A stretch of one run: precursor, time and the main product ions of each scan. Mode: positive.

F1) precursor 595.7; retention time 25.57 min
595.6 (100) 551.3 (4) 537.5 (4) 510.5 (23) 509.4 (70) 479.4 (6) 470.3 (9) 469.4 (27) 463.4 (4) 449.7 (3) 419.4 (4) 375.3 (10) 347.4 (9) 331.3 (19) 287.3 (4) 271.2 (3) 243.2 (7) 199.1 (6)

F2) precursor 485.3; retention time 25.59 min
485.2 (60) 466.8 (12) 457.8 (10) 449.8 (10) 443.9 (49) 443.1 (83) 439.4 (17) 427.4 (11) 422.8 (23) 416.8 (100) 385.4 (19) 358.8 (21) 331.3 (9) 323.0 (22) 315.0 (20) 300.8 (10) 287.2 (21) 216.2 (18)

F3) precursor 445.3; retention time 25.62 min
445.4 (100) 429.1 (23) 427.5 (3) 409.4 (3) 401.6 (3) 387.3 (13) 385.1 (6) 383.5 (8) 376.8 (30) 353.6 (8) 352.6 (9) 329.5 (3) 328.8 (5) 326.9 (6) 234.3 (4) 210.8 (6) 208.9 (13) 206.8 (5)

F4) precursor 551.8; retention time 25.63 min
551.6 (100) 525.0 (3) 515.2 (4) 508.4 (5) 483.3 (3) 466.5 (14) 465.4 (48) 426.6 (9) 425.3 (37) 405.5 (5) 303.2 (4) 299.5 (19) 298.4 (20) 288.2 (4) 287.3 (17) 271.2 (5) 199.1 (7) 171.1 (4)

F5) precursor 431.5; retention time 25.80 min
431.4 (100) 413.6 (12) 395.7 (8) 373.3 (11) 371.3 (12) 363.0 (50) 362.4 (6) 343.0 (3) 333.4 (2) 317.2 (5) 316.1 (3) 312.6 (5) 303.1 (5) 302.1 (3) 301.3 (3) 294.9 (9) 227.0 (15) 217.1 (9)

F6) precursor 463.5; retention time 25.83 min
463.5 (31) 425.3 (3) 422.6 (3) 421.0 (4) 405.4 (6) 403.6 (9) 400.4 (3) 395.0 (3) 391.4 (6) 378.3 (8) 377.4 (40) 338.1 (15) 337.3 (100) 215.1 (15) 199.1 (23) 186.0 (6) 171.0 (4) 142.2 (3)

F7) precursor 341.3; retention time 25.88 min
341.5 (34) 303.3 (33) 299.3 (34) 283.0 (59) 281.5 (21) 272.8 (100) 261.2 (17) 258.4 (9) 226.0 (45) 225.1 (64) 222.7 (48) 217.1 (17) 204.8 (20) 156.9 (10)

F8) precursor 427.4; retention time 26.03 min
391.4 (2) 316.3 (3) 315.3 (100) 302.3 (4) 301.3 (85) 189.0 (16) 170.9 (5) 167.1 (36)

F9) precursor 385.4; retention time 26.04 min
385.5 (100) 369.1 (15) 367.3 (17) 349.1 (13) 339.4 (39) 328.4 (5) 327.5 (20) 316.8 (14) 298.3 (5) 268.7 (7) 266.9 (36) 258.9 (69) 256.9 (14) 239.3 (4) 213.1 (3) 199.0 (17) 157.1 (7)

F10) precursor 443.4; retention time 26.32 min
443.5 (100) 425.4 (4) 413.5 (2) 407.3 (2) 397.4 (5) 385.5 (10) 384.9 (9) 374.8 (23) 373.6 (2) 371.3 (2) 367.6 (2) 331.2 (2) 324.9 (3) 316.9 (13) 315.0 (4) 223.5 (4) 208.9 (16) 206.7 (5)

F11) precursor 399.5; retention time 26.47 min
399.5 (100) 381.5 (14) 372.5 (4) 364.0 (2) 358.9 (2) 353.5 (13) 341.2 (7) 339.2 (2) 325.3 (2) 316.2 (2) 309.6 (4) 301.2 (3) 284.0 (3) 272.9 (1) 224.2 (3) 217.2 (63)

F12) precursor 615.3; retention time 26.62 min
615.4 (100) 597.8 (8) 578.7 (10) 577.6 (3) 557.4 (5) 546.7 (11) 499.1 (4) 488.5 (6) 487.6 (4) 469.5 (5) 376.4 (10) 375.6 (4) 360.0 (4) 356.3 (4) 355.3 (3) 271.0 (5) 269.0 (5) 226.1 (3)

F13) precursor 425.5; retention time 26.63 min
425.6 (39) 367.7 (9) 366.4 (10) 365.3 (100) 357.3 (19) 353.3 (3) 343.3 (3) 323.5 (6) 321.3 (4) 309.3 (8) 299.4 (19) 286.7 (2) 255.3 (5) 221.4 (2) 171.2 (2)

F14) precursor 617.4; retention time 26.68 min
617.4 (100) 600.4 (14) 571.5 (7) 560.4 (3) 559.7 (4) 554.0 (5) 548.8 (9) 545.8 (3) 490.7 (6) 489.4 (12) 487.4 (5) 479.1 (3) 477.4 (6) 471.4 (4) 469.5 (6) 392.4 (6) 354.6 (5) 270.0 (16)

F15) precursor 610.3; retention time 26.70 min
371.2 (4) 355.0 (100) 281.2 (14) 267.1 (26) 251.1 (2) 221.1 (4)

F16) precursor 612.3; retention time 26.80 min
579.0 (3) 491.3 (3) 417.3 (2) 373.2 (3) 357.2 (100) 356.1 (42) 355.1 (53) 283.2 (7) 282.1 (3) 281.2 (9) 269.1 (18) 268.1 (11) 266.9 (18) 251.0 (2) 223.2 (2) 222.1 (4) 221.0 (4)

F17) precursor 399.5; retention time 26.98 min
399.5 (100) 381.4 (8) 353.3 (9) 339.1 (15) 325.7 (6) 307.5 (8) 301.0 (9) 299.9 (10) 287.3 (22) 284.2 (29) 283.3 (10) 273.1 (11) 269.5 (10) 255.4 (15) 244.0 (13) 243.2 (50) 157.1 (5) 156.1 (17)

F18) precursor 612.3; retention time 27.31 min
579.1 (3) 417.4 (5) 357.2 (100) 356.2 (36) 355.2 (62) 283.2 (12) 282.2 (7) 281.3 (10) 269.1 (17) 268.0 (7) 267.0 (18) 251.1 (3) 223.1 (3) 221.0 (4)

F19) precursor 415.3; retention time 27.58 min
415.5 (53) 406.4 (5) 397.6 (3) 371.5 (4) 369.6 (2) 357.8 (2) 356.9 (2) 346.9 (4) 344.9 (4) 327.2 (8) 300.3 (30) 256.9 (2) 243.1 (10) 210.2 (4) 173.2 (3) 172.0 (100)

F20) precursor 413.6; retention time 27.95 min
413.6 (100) 395.5 (10) 375.4 (4) 367.1 (5) 345.1 (21) 311.1 (9) 301.3 (28) 298.1 (6) 295.9 (11) 287.0 (8) 285.6 (2) 276.9 (4) 273.4 (2) 243.9 (2) 226.8 (3) 219.0 (1) 213.3 (2) 171.0 (2)

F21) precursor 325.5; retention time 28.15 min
307.4 (15) 297.3 (3) 290.1 (5) 272.2 (2) 267.3 (3) 256.8 (51) 251.1 (2) 235.5 (3) 224.0 (7) 210.0 (4) 208.9 (81) 207.0 (100) 198.9 (9) 193.1 (2) 186.3 (7) 185.0 (4) 178.9 (6) 142.9 (4)

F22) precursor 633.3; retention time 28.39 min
633.6 (100) 615.4 (92) 597.4 (62) 576.1 (24) 575.4 (25) 564.8 (24) 561.7 (12) 544.6 (16) 502.5 (15) 491.5 (75) 489.5 (25) 438.2 (21) 436.5 (93) 390.9 (12) 349.4 (25) 325.3 (14) 323.5 (10) 321.1 (13)

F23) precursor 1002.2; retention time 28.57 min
1001.8 (33) 984.2 (24) 967.8 (17) 962.5 (21) 923.1 (39) 906.4 (56) 900.5 (38) 874.2 (100) 869.2 (63) 865.6 (29) 852.0 (23) 813.6 (20) 793.7 (86) 768.4 (30) 633.7 (48) 628.3 (19) 627.3 (23) 533.4 (27)

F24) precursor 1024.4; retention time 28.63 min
1024.1 (29) 1006.0 (42) 994.0 (13) 985.0 (24) 969.2 (40) 956.9 (28) 945.3 (15) 936.7 (100) 910.2 (19) 907.9 (9) 897.9 (13) 882.1 (47) 881.0 (31) 879.7 (71) 780.7 (21) 769.1 (15) 711.2 (23) 619.8 (9)

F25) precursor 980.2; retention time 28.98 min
980.1 (9) 960.4 (62) 934.3 (10) 920.8 (21) 920.0 (28) 915.6 (32) 911.4 (26) 890.9 (24) 889.2 (100) 880.6 (42) 865.8 (23) 863.9 (44) 845.8 (9) 794.6 (22) 792.1 (16) 728.8 (32) 624.1 (39) 605.3 (10)

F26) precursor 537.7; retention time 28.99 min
537.4 (9) 519.5 (8) 505.4 (8) 504.2 (9) 503.3 (15) 501.8 (9) 499.8 (12) 491.3 (31) 479.7 (26) 470.3 (7) 468.7 (43) 435.4 (16) 411.0 (14) 400.9 (6) 370.6 (13) 369.4 (100) 335.6 (10) 282.1 (36)

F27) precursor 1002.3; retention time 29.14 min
1002.0 (84) 983.1 (25) 968.1 (37) 962.9 (44) 933.9 (89) 929.1 (16) 902.0 (38) 891.0 (28) 888.1 (61) 876.3 (100) 874.0 (21) 828.8 (22) 788.1 (20) 768.0 (96) 675.5 (34) 646.6 (18) 627.3 (21) 369.5 (24)

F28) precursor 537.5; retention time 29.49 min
537.3 (12) 515.7 (4) 501.4 (6) 492.3 (29) 491.3 (24) 490.5 (8) 479.5 (14) 477.5 (25) 469.5 (14) 468.7 (14) 425.6 (4) 421.1 (11) 419.0 (17) 410.8 (27) 409.9 (7) 369.3 (100) 354.0 (6) 319.3 (8)

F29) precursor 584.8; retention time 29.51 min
584.8 (26) 550.3 (25) 549.4 (15) 527.8 (18) 526.5 (21) 516.9 (100) 475.6 (36) 469.8 (20) 468.6 (15) 459.5 (22) 458.8 (57) 452.6 (19) 445.6 (25) 440.3 (31) 406.6 (23) 399.2 (13) 235.1 (34) 178.2 (13)

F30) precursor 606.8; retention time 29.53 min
606.6 (100) 588.7 (12) 570.7 (25) 561.6 (9) 538.8 (14) 531.6 (11) 519.8 (12) 490.6 (27) 489.0 (23) 486.7 (9) 480.9 (24) 478.9 (10) 476.6 (15) 447.4 (18) 402.8 (11) 374.9 (15) 354.9 (9) 295.5 (10)

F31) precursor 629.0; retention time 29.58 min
628.9 (100) 609.5 (24) 605.4 (20) 599.8 (26) 593.8 (23) 592.7 (17) 573.1 (37) 570.8 (36) 560.8 (85) 516.5 (99) 513.1 (43) 510.7 (19) 503.6 (22) 502.8 (65) 492.8 (13) 397.0 (13) 363.1 (27) 227.1 (13)

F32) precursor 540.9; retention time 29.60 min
522.3 (16) 520.1 (55) 511.5 (29) 483.6 (28) 483.0 (21) 473.5 (21) 472.9 (100) 469.8 (30) 460.2 (14) 425.2 (60) 423.4 (17) 422.6 (16) 415.2 (50) 312.3 (48) 301.5 (13) 275.1 (10) 271.4 (15) 215.4 (13)

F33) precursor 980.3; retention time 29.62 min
962.8 (25) 959.7 (22) 957.4 (18) 956.8 (29) 951.2 (42) 940.5 (13) 912.7 (27) 906.6 (100) 894.9 (30) 889.9 (44) 880.8 (54) 867.8 (62) 866.3 (35) 851.8 (11) 794.6 (41) 786.8 (20) 746.7 (56) 605.0 (25)

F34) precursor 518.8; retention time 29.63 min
518.7 (44) 500.7 (32) 488.6 (49) 480.5 (17) 475.9 (29) 473.2 (16) 461.3 (29) 460.3 (33) 451.2 (87) 437.7 (30) 431.4 (23) 401.1 (22) 393.5 (22) 392.9 (100) 390.9 (46) 383.3 (42) 356.3 (16) 276.3 (17)

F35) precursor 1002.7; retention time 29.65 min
983.0 (24) 974.0 (43) 964.5 (56) 963.6 (38) 959.4 (100) 956.9 (49) 948.6 (45) 939.0 (29) 934.2 (32) 928.6 (24) 902.9 (87) 888.3 (89) 874.2 (40) 855.4 (66) 798.7 (22) 768.9 (26) 767.7 (52) 697.4 (34)

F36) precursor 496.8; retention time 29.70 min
479.5 (8) 468.7 (12) 461.8 (15) 460.9 (14) 429.0 (100) 427.9 (11) 412.1 (12) 409.5 (9) 393.6 (8) 381.0 (60) 371.0 (32) 369.6 (25) 368.4 (10) 361.2 (10) 329.4 (13) 320.4 (19) 254.8 (14) 218.7 (11)

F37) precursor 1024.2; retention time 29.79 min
1009.2 (48) 1004.1 (21) 1001.8 (24) 997.4 (53) 994.6 (65) 987.7 (35) 979.9 (44) 977.6 (22) 951.0 (80) 936.9 (77) 927.8 (100) 914.8 (56) 902.9 (37) 890.4 (31) 867.9 (20) 702.8 (56) 701.5 (23) 430.9 (20)

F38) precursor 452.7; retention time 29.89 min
415.2 (3) 411.5 (12) 394.2 (2) 393.0 (6) 385.5 (28) 384.8 (100) 377.3 (8) 365.6 (2) 337.1 (4) 334.8 (6) 333.3 (5) 327.0 (9) 290.2 (2) 283.2 (3) 258.8 (2) 249.9 (5) 217.0 (25) 155.2 (4)

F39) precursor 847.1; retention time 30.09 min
832.3 (48) 826.7 (78) 817.1 (48) 815.4 (13) 808.2 (26) 792.0 (18) 789.0 (19) 779.7 (17) 778.8 (100) 710.8 (28) 686.9 (16) 674.9 (12) 671.7 (11) 652.5 (42) 629.9 (12) 605.3 (12) 554.1 (14) 457.6 (16)

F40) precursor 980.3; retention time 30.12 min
980.0 (33) 965.9 (100) 960.1 (58) 922.2 (47) 906.6 (50) 905.4 (19) 897.4 (29) 866.7 (41) 832.6 (58) 817.9 (24) 814.1 (20) 792.2 (47) 786.6 (47) 782.7 (21) 774.0 (19) 746.5 (19) 445.6 (25) 359.6 (20)

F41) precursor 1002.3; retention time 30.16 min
982.9 (18) 963.3 (54) 951.8 (38) 944.2 (17) 933.6 (12) 903.2 (39) 901.7 (100) 892.3 (25) 874.8 (53) 860.6 (62) 859.8 (72) 811.8 (20) 806.6 (11) 746.0 (32) 703.1 (14) 690.8 (17) 643.8 (18) 585.9 (23)

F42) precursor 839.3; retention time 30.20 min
839.1 (100) 824.5 (8) 823.4 (8) 816.2 (12) 810.4 (7) 795.8 (8) 779.7 (6) 777.9 (8) 770.8 (22) 765.6 (8) 724.0 (8) 723.2 (6) 710.7 (6) 689.5 (9) 688.9 (10) 670.7 (19) 589.6 (11) 375.7 (6)

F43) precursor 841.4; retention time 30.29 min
841.5 (100) 832.9 (6) 826.7 (8) 811.9 (23) 804.0 (10) 802.5 (8) 786.3 (6) 783.9 (6) 783.2 (3) 781.5 (8) 767.3 (6) 713.6 (6) 712.7 (6) 652.8 (4) 644.7 (4) 631.4 (9) 585.9 (6) 584.7 (10)

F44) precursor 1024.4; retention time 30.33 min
1024.1 (42) 995.1 (55) 994.3 (73) 981.7 (36) 980.3 (31) 978.8 (19) 956.4 (24) 914.9 (100) 910.3 (75) 896.2 (82) 882.4 (22) 876.0 (75) 819.9 (19) 812.7 (20) 809.8 (18) 780.7 (47) 750.1 (20) 579.5 (18)

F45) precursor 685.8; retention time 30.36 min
685.7 (94) 671.1 (37) 668.0 (92) 665.9 (30) 656.2 (67) 640.0 (27) 618.0 (40) 613.5 (21) 606.7 (17) 594.9 (28) 575.2 (31) 572.9 (18) 569.5 (48) 560.3 (18) 513.6 (100) 465.0 (31) 420.4 (18) 244.3 (20)

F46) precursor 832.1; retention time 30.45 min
831.9 (46) 813.3 (48) 812.3 (61) 803.8 (39) 801.8 (31) 774.0 (100) 773.4 (39) 763.8 (46) 740.8 (48) 731.4 (79) 705.8 (30) 633.9 (40) 631.1 (26) 587.8 (22) 560.3 (29) 543.5 (22) 499.7 (24) 484.1 (25)

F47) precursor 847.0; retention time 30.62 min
846.7 (50) 828.9 (54) 827.4 (60) 824.3 (82) 823.3 (77) 818.2 (61) 817.4 (42) 812.1 (53) 791.2 (56) 780.3 (55) 778.9 (76) 761.9 (88) 755.3 (30) 746.1 (95) 740.1 (36) 703.5 (100) 678.8 (30) 662.8 (29)

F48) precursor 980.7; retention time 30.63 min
960.6 (100) 957.6 (35) 951.3 (28) 949.9 (36) 931.6 (28) 920.5 (36) 918.8 (38) 917.3 (36) 906.2 (65) 886.0 (58) 880.9 (64) 869.2 (29) 866.4 (66) 852.2 (94) 838.4 (47) 796.6 (46) 784.7 (91) 776.6 (47)

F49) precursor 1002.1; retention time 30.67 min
984.6 (23) 982.5 (59) 975.3 (35) 972.1 (67) 959.0 (62) 958.3 (48) 955.8 (23) 950.0 (25) 941.4 (32) 888.0 (53) 885.4 (42) 875.8 (53) 874.4 (71) 840.0 (25) 834.1 (26) 768.1 (100) 650.7 (25) 628.8 (48)

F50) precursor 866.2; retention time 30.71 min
866.2 (4) 856.4 (3) 846.8 (100) 724.9 (10) 724.0 (64) 582.8 (74)

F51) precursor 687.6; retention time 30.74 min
687.7 (66) 678.9 (38) 678.2 (35) 664.9 (48) 663.7 (48) 645.3 (19) 642.6 (34) 641.9 (31) 629.6 (78) 627.8 (22) 619.9 (30) 619.0 (100) 586.0 (31) 584.0 (71) 561.1 (25) 531.5 (25) 459.7 (19) 211.1 (27)

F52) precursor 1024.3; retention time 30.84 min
1006.1 (34) 1004.6 (66) 994.7 (76) 980.7 (63) 966.9 (43) 966.2 (52) 965.4 (77) 956.5 (46) 938.2 (62) 936.2 (48) 913.6 (100) 896.3 (61) 882.0 (34) 876.4 (68) 782.9 (99) 780.7 (66) 741.1 (43) 720.5 (80)

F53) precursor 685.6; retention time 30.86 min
685.8 (33) 665.6 (28) 663.9 (17) 656.7 (11) 629.8 (11) 627.6 (41) 626.8 (16) 624.1 (12) 617.8 (11) 616.7 (94) 599.7 (13) 598.5 (33) 569.0 (70) 567.0 (16) 558.8 (100) 440.9 (12) 282.4 (11) 259.3 (9)

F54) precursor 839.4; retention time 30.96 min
839.6 (56) 824.7 (46) 820.7 (68) 819.7 (16) 809.1 (100) 781.4 (45) 779.2 (42) 771.0 (21) 762.9 (16) 749.5 (13) 732.6 (27) 727.9 (38) 713.1 (20) 711.0 (24) 689.1 (100) 601.5 (13) 569.8 (28) 553.5 (13)

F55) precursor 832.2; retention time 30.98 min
832.1 (45) 816.3 (44) 813.7 (47) 812.6 (62) 812.0 (72) 792.3 (42) 790.1 (48) 782.8 (46) 773.5 (40) 764.1 (100) 763.4 (36) 724.9 (43) 712.7 (84) 706.3 (32) 705.5 (81) 632.6 (61) 543.6 (33) 267.1 (34)

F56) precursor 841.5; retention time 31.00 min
841.5 (100) 827.2 (33) 826.1 (34) 824.3 (41) 823.0 (23) 822.1 (24) 821.3 (26) 812.8 (16) 812.0 (27) 781.6 (32) 773.8 (30) 773.0 (43) 755.4 (17) 723.0 (16) 714.8 (17) 699.3 (18) 696.3 (20) 585.8 (26)

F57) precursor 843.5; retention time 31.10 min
843.6 (5) 825.0 (2) 823.3 (3) 813.1 (4) 804.6 (6) 784.6 (3) 756.3 (3) 737.3 (3) 717.0 (3) 702.3 (25) 701.7 (52) 587.8 (3) 560.8 (100) 559.5 (3)

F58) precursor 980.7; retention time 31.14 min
969.0 (41) 936.5 (100) 931.4 (32) 902.1 (59) 866.8 (53) 853.6 (34) 851.9 (77) 838.3 (62) 823.9 (31) 804.7 (50) 796.6 (72) 794.8 (33) 792.9 (34) 786.8 (65) 784.7 (50) 746.5 (70) 745.9 (31) 605.3 (94)

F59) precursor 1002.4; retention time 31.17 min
982.4 (69) 979.6 (53) 973.3 (57) 929.5 (47) 903.2 (31) 902.5 (31) 899.8 (43) 889.1 (47) 888.3 (66) 886.1 (39) 882.8 (49) 881.9 (33) 874.0 (100) 855.4 (68) 768.5 (40) 767.3 (64) 718.2 (40) 627.3 (85)

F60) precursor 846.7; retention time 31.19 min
838.3 (56) 834.1 (54) 828.1 (54) 826.7 (100) 800.5 (31) 788.4 (62) 785.1 (92) 779.0 (55) 746.5 (57) 737.8 (29) 731.8 (56) 731.0 (89) 728.8 (53) 720.3 (71) 717.8 (34) 652.2 (42) 500.7 (62) 411.5 (38)

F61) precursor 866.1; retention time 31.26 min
865.9 (3) 846.7 (100) 837.4 (2) 836.6 (4) 797.6 (3) 724.8 (7) 724.0 (65) 583.8 (12) 582.7 (88)

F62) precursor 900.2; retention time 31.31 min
900.3 (17) 888.1 (13) 885.2 (24) 880.8 (14) 868.3 (15) 861.4 (100) 846.9 (17) 845.3 (8) 841.6 (18) 840.4 (15) 826.2 (21) 800.2 (54) 789.0 (8) 712.4 (11) 705.9 (22) 643.7 (18) 615.8 (25) 437.6 (15)

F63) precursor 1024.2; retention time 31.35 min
1012.6 (37) 1006.2 (30) 1004.9 (38) 994.9 (50) 994.3 (42) 964.2 (36) 956.6 (100) 955.5 (30) 954.8 (35) 951.5 (30) 923.8 (31) 914.4 (38) 909.6 (39) 896.1 (63) 882.4 (85) 844.0 (38) 790.3 (43) 782.6 (82)

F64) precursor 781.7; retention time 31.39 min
781.9 (28) 763.2 (40) 762.0 (100) 755.4 (31) 751.4 (23) 739.3 (13) 727.6 (12) 723.3 (20) 713.8 (11) 712.9 (26) 666.7 (15) 665.0 (15) 663.1 (22) 653.2 (14) 644.0 (19) 643.1 (28) 607.0 (23) 525.6 (19)

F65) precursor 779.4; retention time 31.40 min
779.6 (14) 767.9 (13) 764.9 (23) 760.3 (21) 759.4 (13) 749.9 (17) 721.6 (15) 720.6 (25) 662.6 (100) 660.9 (59) 653.0 (18) 651.0 (20) 650.4 (14) 636.0 (15) 616.7 (16) 546.9 (16) 535.5 (17) 495.0 (26)

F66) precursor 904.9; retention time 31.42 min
885.6 (16) 884.2 (3) 879.6 (3) 875.2 (4) 874.2 (2) 870.9 (2) 865.7 (5) 846.6 (7) 846.0 (6) 837.0 (5) 832.0 (100) 831.0 (5) 789.1 (4) 778.8 (22) 756.1 (3) 730.7 (3) 711.1 (5) 663.2 (2)

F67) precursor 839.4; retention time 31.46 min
839.5 (100) 830.9 (3) 825.1 (6) 823.4 (10) 821.9 (3) 820.4 (11) 819.5 (3) 782.8 (1) 781.9 (4) 779.7 (5) 771.7 (2) 744.7 (1) 719.1 (1) 618.5 (9) 617.2 (14) 585.6 (5) 582.7 (1) 541.5 (7)

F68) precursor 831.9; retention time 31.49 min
831.9 (28) 827.0 (19) 816.5 (28) 812.4 (24) 789.8 (51) 783.1 (24) 773.9 (46) 768.6 (47) 765.1 (21) 764.0 (35) 729.8 (20) 716.1 (16) 659.7 (15) 638.2 (20) 631.9 (15) 588.0 (22) 563.9 (28) 543.4 (100)

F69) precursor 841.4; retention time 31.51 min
841.5 (100) 826.4 (12) 825.3 (7) 821.5 (9) 802.6 (6) 799.9 (12) 788.5 (8) 783.3 (6) 782.5 (9) 773.2 (7) 767.4 (6) 741.4 (10) 725.1 (10) 647.2 (7) 619.1 (27) 617.4 (16) 585.7 (7) 543.2 (6)

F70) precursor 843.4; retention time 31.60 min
843.4 (36) 825.5 (5) 824.0 (8) 784.8 (4) 783.6 (4) 774.8 (11) 769.7 (7) 727.4 (13) 716.9 (9) 714.0 (5) 707.4 (7) 706.8 (8) 701.8 (94) 701.1 (15) 621.6 (6) 587.8 (4) 561.5 (6) 560.6 (100)

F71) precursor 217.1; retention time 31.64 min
217.1 (8) 175.9 (12) 175.1 (7) 173.0 (4) 158.9 (13) 148.9 (18) 90.8 (16) 80.7 (100)

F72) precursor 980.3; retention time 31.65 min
967.3 (32) 961.1 (73) 951.0 (42) 950.3 (58) 937.0 (28) 924.5 (30) 921.2 (25) 912.0 (30) 906.2 (57) 904.5 (41) 852.0 (32) 833.8 (49) 796.9 (39) 794.6 (42) 786.8 (50) 784.5 (67) 605.0 (100) 602.0 (33)

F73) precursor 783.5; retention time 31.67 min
783.9 (19) 771.6 (14) 765.8 (16) 763.8 (73) 725.1 (23) 715.4 (42) 714.8 (29) 708.9 (52) 695.1 (80) 667.0 (100) 664.8 (74) 663.1 (15) 657.0 (39) 647.7 (34) 646.8 (39) 596.4 (16) 561.4 (15) 527.8 (22)

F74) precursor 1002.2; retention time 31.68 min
1001.9 (26) 983.1 (39) 982.2 (66) 979.5 (53) 972.2 (56) 963.1 (100) 958.1 (45) 900.5 (58) 899.5 (58) 888.7 (49) 872.9 (33) 855.1 (32) 835.1 (38) 832.0 (23) 826.6 (27) 768.0 (69) 743.5 (22) 627.1 (55)

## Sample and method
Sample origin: Actaea racemosa
MS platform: LTQ XL
Preparation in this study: Plant material and supplements extracted; some extracts fractionated by water-methanol steps; analysed by LC-MS/MS on an LTQ XL.
Material: seed extract
Dataset: Analysis of botanicals and botanical supplements by LC-MS/MS-based molecular networking: approaches for annotating plant metabolites and authentication
